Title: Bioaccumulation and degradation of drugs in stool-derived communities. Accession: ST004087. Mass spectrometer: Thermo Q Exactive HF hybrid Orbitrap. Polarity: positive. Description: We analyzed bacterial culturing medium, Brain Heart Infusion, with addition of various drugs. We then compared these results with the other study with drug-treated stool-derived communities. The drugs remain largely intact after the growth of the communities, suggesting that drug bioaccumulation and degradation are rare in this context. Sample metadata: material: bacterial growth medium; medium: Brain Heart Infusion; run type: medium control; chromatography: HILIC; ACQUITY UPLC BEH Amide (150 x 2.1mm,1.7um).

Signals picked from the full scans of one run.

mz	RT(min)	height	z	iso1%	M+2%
368.2644	0.40	9.0e5	-	-	-
64.0662	0.40	8.6e5	-	-	-
438.2415	0.40	7.8e5	-	-	-
239.1280	0.40	6.8e5	-	-	-
231.0215	0.40	6.6e5	-	-	-
269.9518	0.40	6.5e5	-	-	-
191.1795	0.40	6.4e5	-	-	-
308.2796	0.40	5.8e5	-	-	-
466.2730	0.40	5.7e5	-	-	-
299.2583	0.40	5.6e5	-	-	-
376.3057	0.40	5.6e5	-	-	-
245.0373	0.40	5.3e5	-	-	-
288.2533	0.40	4.6e5	-	-	-
328.9891	0.40	4.5e5	-	-	-
209.1536	0.40	4.5e5	-	-	-
336.3261	0.40	4.3e5	-	-	-
188.0706	0.40	4.1e5	-	-	-
322.2590	0.40	3.7e5	-	-	-
191.1642	0.40	3.1e5	-	-	-
395.2202	0.40	2.9e5	-	-	-
438.3788	0.40	2.9e5	-	-	-
458.9088	0.40	2.7e5	-	-	-
335.2428	0.40	2.5e5	-	-	-
424.3633	0.40	2.3e5	-	-	-
322.1861	0.40	2.1e5	-	-	-
310.2223	0.40	1.6e6	-	-	-
298.2741	0.40	1.6e6	1	19	-
352.2693	0.40	1.6e6	-	-	-
171.1379	0.40	1.3e6	-	-	-
280.2118	0.40	1.1e6	-	-	-
328.1882	0.40	6.4e5	-	-	-
157.1223	0.40	5.8e5	-	-	-
263.1853	0.40	5.5e5	-	-	-
280.2480	0.40	5.1e5	-	-	-
271.2268	0.40	4.2e5	-	-	-
368.3160	0.40	3.7e5	-	-	-
263.2218	0.40	3.5e5	-	-	-
200.2009	0.41	2.4e6	-	-	-
324.2382	0.41	1.3e6	-	-	-
270.2428	0.41	1.2e6	-	-	-
338.2537	0.41	1.2e6	-	-	-
123.0967	0.41	8.2e5	-	-	-
266.1962	0.41	6.9e5	-	-	-
85.0764	0.41	6.4e5	-	-	-
396.2958	0.41	5.9e5	-	-	-
252.1806	0.41	5.4e5	-	-	-
186.1852	0.41	5.1e5	-	-	-
143.1066	0.41	4.7e5	-	-	-
221.1384	0.41	3.9e5	-	-	-
330.2641	0.41	3.5e5	-	-	-
228.2324	0.41	3.2e5	-	-	-
285.2062	0.41	2.6e5	-	-	-
215.1643	0.41	2.5e5	-	-	-
188.1283	0.41	2.3e5	-	-	-
258.2064	0.41	2.0e5	-	-	-
190.0863	0.41	1.9e5	-	-	-
272.1857	0.42	1.1e6	-	-	-
296.2069	0.42	1.0e6	-	-	-
255.1590	0.42	8.8e5	-	-	-
341.8931	0.42	6.5e5	-	-	-
244.1908	0.42	6.1e5	-	-	-
354.2488	0.42	4.4e5	-	-	-
382.2801	0.42	4.3e5	-	-	-
207.0653	0.42	4.3e5	-	-	-
279.1803	0.42	4.0e5	-	-	-
129.0911	0.42	3.4e5	-	-	-
302.2326	0.42	3.3e5	-	-	-
207.1594	0.42	3.2e5	-	-	-
238.1649	0.42	2.6e5	-	-	-
164.0706	0.42	2.1e5	-	-	-
126.0551	0.42	1.9e6	-	-	-
340.9889	0.42	1.9e6	-	-	-
228.1959	0.42	1.7e6	-	-	-
432.2381	0.42	1.3e6	1	38	-
336.0748	0.42	1.2e6	-	-	-
220.0055	0.42	1.0e6	-	-	-
279.0934	0.42	8.6e5	-	-	-
190.1261	0.42	8.4e5	-	-	-
445.8924	0.42	8.1e5	-	-	-
311.1852	0.42	7.2e5	-	-	-
365.9359	0.42	6.7e5	-	-	-
282.1912	0.42	6.1e5	-	-	-
231.1229	0.42	4.8e5	-	-	-
415.2115	0.42	4.8e5	-	-	-
230.1750	0.42	3.4e5	-	-	-
260.1857	0.42	3.3e5	-	-	-
298.0468	0.42	3.3e5	-	-	-
257.1748	0.42	2.5e5	-	-	-
149.1173	0.42	2.2e5	-	-	-
264.1806	0.42	1.8e5	-	-	-
224.0117	0.43	2.5e6	-	-	-
226.0121	0.43	1.7e6	-	-	-
109.0226	0.43	1.3e6	-	-	-
171.1492	0.43	1.2e6	-	-	-
169.9774	0.43	8.7e5	-	-	-
404.2068	0.43	7.1e5	-	-	-
384.2959	0.43	7.0e5	-	-	-
243.1591	0.43	6.5e5	-	-	-
370.3317	0.43	4.1e5	-	-	-
246.1701	0.43	4.1e5	-	-	-
